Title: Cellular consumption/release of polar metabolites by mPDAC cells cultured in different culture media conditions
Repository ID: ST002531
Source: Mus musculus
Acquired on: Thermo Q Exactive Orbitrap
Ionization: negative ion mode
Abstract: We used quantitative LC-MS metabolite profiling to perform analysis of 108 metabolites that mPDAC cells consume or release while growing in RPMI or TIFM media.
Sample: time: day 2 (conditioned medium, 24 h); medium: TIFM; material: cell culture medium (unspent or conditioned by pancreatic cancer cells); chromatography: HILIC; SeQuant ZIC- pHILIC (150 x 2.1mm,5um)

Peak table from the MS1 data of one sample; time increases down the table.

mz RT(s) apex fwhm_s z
205.037 624 6.7e4 14 -
156.032 624 6.4e4 9 -
159.411 624 6.0e4 22 -
159.529 624 5.9e4 19 -
192.244 624 4.3e4 27 -
264.922 624 3.9e4 8 -
312.353 624 3.7e4 12 -
119.313 624 3.7e4 13 -
191.058 624 3.7e4 18 -
205.875 624 3.6e4 15 -
157.052 624 3.6e4 46 -
360.117 624 3.5e4 33 -
115.603 624 3.5e4 24 -
88.799 624 3.5e4 12 -
79.106 624 3.2e4 15 -
93.007 624 2.8e4 19 -
81.553 624 2.6e4 32 -
84.870 624 2.2e4 21 -
78.090 624 2.1e4 13 -
90.446 624 2.0e4 25 -
182.060 625 2.5e5 13 -
152.061 625 1.6e5 12 -
329.115 625 1.3e5 9 -
151.072 625 1.2e5 12 -
146.025 625 1.2e5 12 -
146.068 625 1.0e5 11 -
122.986 625 9.2e4 9 -
146.073 625 8.3e4 6 -
188.418 625 6.2e4 15 -
152.013 625 5.5e4 13 -
271.322 625 5.4e4 29 -
293.045 625 4.9e4 15 -
662.410 625 4.6e4 14 -
224.234 625 4.6e4 7 -
476.168 625 4.5e4 6 -
481.185 625 4.1e4 7 -
94.773 625 4.0e4 14 -
92.471 625 3.9e4 32 -
113.226 625 3.8e4 18 -
90.030 625 3.5e4 16 -
98.814 625 3.4e4 15 -
107.594 625 3.3e4 22 -
197.041 625 3.2e4 14 -
82.637 625 2.8e4 31 -
74.531 625 2.7e4 12 -
113.812 625 2.4e4 18 -
193.542 625 2.4e4 19 -
146.057 626 1.6e5 13 -
334.131 626 7.6e4 9 -
115.004 626 6.8e4 14 -
294.403 626 4.6e4 18 -
464.115 626 4.1e4 18 -
162.539 626 4.0e4 31 -
506.351 626 3.4e4 9 -
89.206 626 2.8e4 30 -
315.083 628 2.5e5 11 -
321.144 628 1.5e5 11 -
193.047 628 1.4e5 12 -
245.064 628 8.4e4 12 -
325.117 628 6.2e4 13 -
337.065 628 6.2e4 12 -
342.082 628 5.7e4 13 -
327.164 628 5.5e4 8 -
299.105 628 3.7e4 6 -
164.985 628 3.7e4 19 -
411.495 628 3.5e4 21 -
88.768 628 3.1e4 9 -
146.065 629 1.9e5 5 -
146.031 629 1.9e5 6 -
256.022 629 8.9e4 13 -
326.161 629 8.7e4 8 -
159.031 629 5.5e4 16 -
255.068 629 5.0e4 9 -
94.992 629 4.3e4 18 -
74.206 629 2.9e4 19 -
269.129 630 1.6e5 11 -
165.051 630 1.5e5 13 -
173.046 630 1.4e5 16 -
136.100 630 1.3e5 13 -
193.066 630 1.1e5 15 -
154.052 630 7.7e4 11 -
637.863 630 6.5e4 12 -
151.045 631 2.0e5 11 -
301.068 631 7.9e4 8 -
283.099 631 6.7e4 12 -
334.000 631 3.1e4 12 -
188.432 631 2.7e4 5 -
82.274 631 2.1e4 18 -
132.025 632 1.3e5 12 -
305.081 632 1.0e5 8 -
423.969 632 7.1e4 8 -
306.085 632 6.9e4 7 -
310.098 632 4.9e4 7 -
334.989 632 4.5e4 8 -
166.027 632 3.0e4 9 -
80.141 632 2.2e4 11 -
272.091 633 9.6e4 11 -
132.040 633 7.5e4 19 -
136.025 633 4.5e4 14 -
279.085 633 4.2e4 6 -
